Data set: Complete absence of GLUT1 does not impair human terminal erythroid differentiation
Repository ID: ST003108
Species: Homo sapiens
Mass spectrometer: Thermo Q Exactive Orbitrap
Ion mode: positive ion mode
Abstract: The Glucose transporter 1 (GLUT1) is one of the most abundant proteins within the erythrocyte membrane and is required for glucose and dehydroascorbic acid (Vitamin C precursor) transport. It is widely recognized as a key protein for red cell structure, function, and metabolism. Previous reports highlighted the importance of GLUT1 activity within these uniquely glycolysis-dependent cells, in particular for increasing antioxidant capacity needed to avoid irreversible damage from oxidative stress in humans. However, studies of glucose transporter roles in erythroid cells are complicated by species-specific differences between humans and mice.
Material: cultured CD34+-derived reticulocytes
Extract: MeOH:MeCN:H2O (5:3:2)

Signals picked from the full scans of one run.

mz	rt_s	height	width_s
938.7720	35	3.8e5	1
682.7975	35	3.6e5	1
614.8104	35	3.6e5	2
760.8177	35	3.2e5	1
886.7588	35	3.0e5	1
200.0404	35	2.8e5	3
794.8099	35	2.6e5	1
828.8048	35	2.5e5	2
342.8601	35	2.5e5	1
90.9772	36	1.9e7	2
258.8990	36	8.7e6	2
122.9247	36	8.0e6	2
106.9509	36	5.1e6	2
174.9378	36	4.0e6	2
274.8728	36	1.9e6	2
190.9117	36	1.5e6	2
124.9227	36	1.2e6	2
108.9490	36	4.5e5	2
692.8312	36	3.6e5	1
776.7931	36	3.2e5	1
206.8857	36	2.7e5	2
555.0191	36	2.6e5	2
844.7803	36	2.5e5	1
436.8582	36	1.2e6	1
368.8709	36	1.1e6	1
189.1595	36	1.1e6	3
420.8842	36	1.0e6	1
352.8970	36	9.6e5	1
488.8716	36	5.0e5	1
572.8327	36	4.8e5	1
487.0315	36	3.9e5	2
255.9776	36	3.8e5	1
556.8588	36	3.6e5	1
271.9515	36	3.3e5	1
232.8964	36	7.8e6	1
216.9225	36	6.9e6	1
248.8703	36	4.2e6	1
234.8936	36	3.0e6	1
351.0568	36	2.9e6	1
218.9195	36	2.4e6	1
250.8676	36	1.8e6	1
367.0308	36	1.7e6	1
419.0440	36	1.6e6	1
435.0181	36	1.1e6	1
120.0034	36	8.5e5	2
409.0153	36	7.3e5	1
123.5944	36	4.6e5	4
450.9920	36	4.4e5	1
135.9771	36	4.3e5	2
503.0053	36	3.6e5	1
148.9352	36	3.4e5	1
261.0875	37	3.9e7	2
299.0433	37	3.1e7	1
283.0694	37	2.2e7	2
112.8960	37	1.2e7	3
315.0172	37	7.1e6	1
114.8930	37	3.7e6	3
222.8676	37	2.2e6	1
206.8937	37	1.7e6	1
224.8647	37	1.5e6	1
238.8415	37	1.3e6	1
559.1237	37	1.2e6	1
208.8907	37	1.1e6	1
543.1498	37	7.7e5	1
134.0188	37	6.3e5	3
116.8911	37	5.6e5	3
122.0715	37	4.5e5	2
266.8491	37	4.4e5	1
265.1113	37	3.5e5	2
150.0137	37	2.9e5	3
177.0245	37	2.7e5	3
140.0681	37	2.5e5	2
239.1056	37	6.2e7	2
277.0614	37	3.9e7	2
80.9485	37	9.5e6	3
96.9223	37	8.2e6	3
82.9456	37	3.6e6	3
98.9192	37	2.5e6	3
341.0281	37	2.5e6	2
191.0401	37	2.2e6	3
169.0583	37	2.0e6	2
357.0019	37	1.7e6	2
398.9868	37	1.3e6	2
207.0141	37	1.2e6	3
414.9605	37	1.2e6	2
416.9574	37	9.1e5	2
358.9989	37	7.5e5	2
76.0401	37	7.1e5	2
474.9162	37	7.0e5	2
472.9192	37	6.5e5	2
458.9420	37	6.3e5	2
521.1681	37	6.2e5	2
456.9451	37	5.6e5	2
372.9759	37	5.2e5	2
179.1283	37	5.1e5	2
246.1809	37	4.7e5	4
240.1040	37	4.6e5	3
430.9345	37	4.3e5	2
176.0916	37	4.1e5	2
532.8747	37	3.9e5	2
152.0317	37	3.7e5	2
488.8929	37	3.2e5	2
490.8901	37	3.2e5	2
432.9316	37	3.2e5	2
516.9007	37	3.1e5	1
230.8098	37	2.9e5	2
149.9927	37	2.7e5	2
228.8128	37	2.7e5	2
374.9730	37	2.6e5	2
514.9034	37	2.6e5	1
155.0426	37	2.5e5	2
203.0524	37	1.3e7	3
104.1074	37	7.0e6	2
130.0499	37	5.9e6	2
90.0556	37	5.7e6	2
147.0763	37	5.2e6	2
219.0264	37	4.1e6	2
185.0322	37	1.9e6	2
148.0603	37	1.6e6	2
477.2042	37	1.6e6	3
256.8204	37	1.5e6	2
272.7943	37	1.4e6	2
499.1860	37	1.2e6	2
270.7972	37	1.1e6	2
254.8233	37	1.1e6	2
196.8649	37	1.1e6	2
198.8620	37	1.1e6	2
138.9064	37	1.1e6	2
120.0657	37	1.0e6	2
214.8359	37	9.0e5	2
288.7683	37	8.2e5	2
140.9034	37	7.7e5	2
184.0732	37	7.3e5	2
212.8388	37	7.2e5	3
205.0681	37	7.0e5	2
274.7914	37	6.9e5	2
258.8175	37	6.5e5	2
388.7114	37	6.4e5	2
286.7711	37	6.2e5	2
377.0046	37	5.7e5	2
390.7086	37	5.5e5	1
84.0451	37	5.4e5	2
357.2491	37	5.3e5	2
330.7529	37	5.2e5	2
290.7655	37	5.1e5	2
406.6825	37	4.9e5	2
404.6854	37	4.9e5	2
164.0293	37	4.9e5	3
151.0477	37	4.7e5	3
448.6670	37	4.7e5	1
154.8803	37	4.6e5	3
170.8542	37	4.6e5	3
192.0241	37	4.3e5	2
446.6699	37	4.1e5	1
102.0554	37	3.9e5	2
332.7499	37	3.9e5	2
134.0448	37	3.7e5	4
590.8333	37	3.5e5	2
314.7789	37	3.4e5	2
386.7144	37	3.4e5	1
74.0972	37	3.4e5	2
379.0016	37	3.3e5	2
328.7558	37	3.3e5	2
172.8514	37	3.2e5	3
464.6411	37	3.0e5	2
200.8590	37	2.9e5	2
156.8774	37	2.9e5	3
403.0282	37	2.9e5	6
194.1022	37	2.9e5	2
522.5995	37	2.9e5	1
304.7422	37	2.8e5	2
372.7374	37	2.8e5	2
392.9784	37	2.8e5	2
316.7760	37	2.7e5	2
530.8776	37	2.7e5	2
180.0032	37	2.6e5	2
170.0422	37	2.6e5	3
506.6253	37	2.6e5	2
392.7055	37	2.6e5	2
606.8071	37	2.6e5	2
402.6883	37	2.5e5	2
162.1124	38	6.2e6	2
515.1601	38	4.8e5	3
258.1099	38	4.6e5	3
462.6437	38	3.3e5	2
150.1124	38	3.3e5	2
298.1540	38	3.2e5	2
298.8179	38	2.8e5	3
280.8469	38	2.6e5	3
129.0659	38	7.6e6	2
118.0865	38	5.2e6	3
166.1073	38	8.1e5	2
242.6417	38	7.0e5	2
367.1641	38	6.5e5	3
296.8208	38	4.1e5	3
132.0767	38	2.0e7	2
116.0709	38	7.3e6	2
146.1175	38	6.6e6	2
206.1518	38	1.7e6	2
370.1750	38	1.1e6	2
